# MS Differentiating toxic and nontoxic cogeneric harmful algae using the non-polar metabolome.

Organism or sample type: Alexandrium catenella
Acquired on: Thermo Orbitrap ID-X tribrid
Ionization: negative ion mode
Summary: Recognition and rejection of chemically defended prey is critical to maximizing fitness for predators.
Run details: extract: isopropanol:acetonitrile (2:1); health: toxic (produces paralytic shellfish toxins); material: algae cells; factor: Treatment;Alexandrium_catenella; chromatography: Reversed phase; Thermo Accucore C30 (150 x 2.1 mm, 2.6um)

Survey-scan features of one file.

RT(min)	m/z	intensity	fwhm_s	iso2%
4.38	299.099	3.5e5	27	-
4.38	933.539	2.5e5	5	-
4.38	483.454	2.2e5	4	-
4.38	743.532	1.9e5	5	-
4.38	749.473	1.9e5	4	-
4.38	248.961	1.9e5	5	-
4.38	706.537	9.6e4	5	-
4.38	868.503	8.2e4	4	-
4.39	589.501	3.4e5	2	-
4.39	1470.013	3.4e5	3	68
4.39	916.583	3.2e5	5	25
4.39	293.176	2.8e5	14	-
4.39	725.532	2.1e5	4	-
4.39	774.495	1.9e5	4	-
4.39	999.534	1.6e5	6	-
4.39	1498.006	1.4e5	3	75
4.39	835.538	1.2e5	4	-
4.39	849.535	1.2e5	3	-
4.39	449.023	8.3e4	31	-
4.39	852.584	7.8e4	3	-
4.40	564.463	2.3e5	4	-
4.40	836.581	2.0e5	4	-
4.40	719.452	2.0e5	4	-
4.40	525.454	1.5e5	4	-
4.40	833.522	1.2e5	4	-
4.40	981.487	1.0e5	3	-
4.41	367.264	2.0e5	6	-
4.41	915.546	1.9e5	7	-
4.41	1347.959	1.4e5	3	-
4.41	1355.000	9.5e4	2	-
4.41	1011.498	7.6e4	3	-
4.42	659.505	1.1e5	3	-
4.42	734.499	1.1e5	3	-
4.42	784.496	1.0e5	3	-
4.42	642.490	9.4e4	4	-
4.42	766.505	9.2e4	3	-
4.42	711.027	8.1e4	14	-
4.42	728.489	7.5e4	4	-
4.42	660.501	3.9e5	4	27
4.42	876.551	3.2e5	4	-
4.42	1185.994	2.8e5	3	-
4.42	1027.566	2.1e5	4	-
4.42	772.522	2.0e5	4	-
4.42	910.590	1.9e5	5	-
4.42	676.492	1.4e5	4	-
4.42	770.480	1.2e5	4	-
4.42	1167.987	1.1e5	3	55
4.42	850.568	9.8e4	13	-
4.42	1099.664	9.3e4	4	-
4.42	800.546	8.7e4	6	-
4.42	639.028	7.3e4	11	-
4.42	269.002	7.1e4	49	-
4.43	746.488	2.5e5	6	-
4.43	997.518	1.4e5	3	-
4.43	519.027	1.2e5	30	-
4.43	621.484	1.0e5	4	-
4.43	882.683	9.3e4	3	-
4.43	883.493	9.1e4	7	-
4.43	351.008	8.9e4	4	-
4.44	815.506	3.1e5	7	-
4.44	750.527	1.4e5	7	-
4.45	985.518	3.9e5	8	26
4.45	636.277	9.7e4	3	-
4.45	724.402	8.3e4	3	-
4.46	689.511	1.6e5	6	-
4.46	774.479	1.1e5	6	-
4.47	1213.984	2.0e5	6	37
4.47	688.425	1.7e5	3	-
4.47	816.509	1.5e5	7	-
4.47	706.435	1.1e5	3	-
4.47	801.557	8.5e4	4	-
4.48	902.567	4.3e5	3	-
4.48	837.529	2.6e5	3	40
4.48	170.833	1.5e5	3	-
4.48	767.532	1.4e5	6	-
4.48	1522.060	1.3e5	3	-
4.48	728.514	9.3e4	3	-
4.48	529.281	8.7e4	3	-
4.48	168.836	8.3e4	3	-
4.48	1576.094	8.0e4	3	-
4.49	439.252	2.7e5	3	-
4.49	485.274	1.8e5	2	-
4.49	1548.076	1.8e5	3	54
4.49	602.455	1.7e5	2	-
4.49	1133.788	1.2e5	4	-
4.49	172.830	9.8e4	3	-
4.49	1193.667	8.7e4	4	-
4.49	231.932	8.2e4	4	-
4.49	994.653	7.7e4	4	-
4.50	819.530	3.3e5	3	-
4.50	863.545	2.8e5	3	25
4.50	1017.650	2.1e5	6	-
4.50	909.509	1.6e5	6	-
4.50	967.634	1.5e5	4	-
4.50	941.561	1.3e5	4	-
4.50	787.503	1.1e5	4	-
4.50	731.522	9.9e4	8	-
4.50	947.554	7.8e4	4	-
4.50	156.981	7.2e4	19	-
4.50	1117.682	7.1e4	4	-
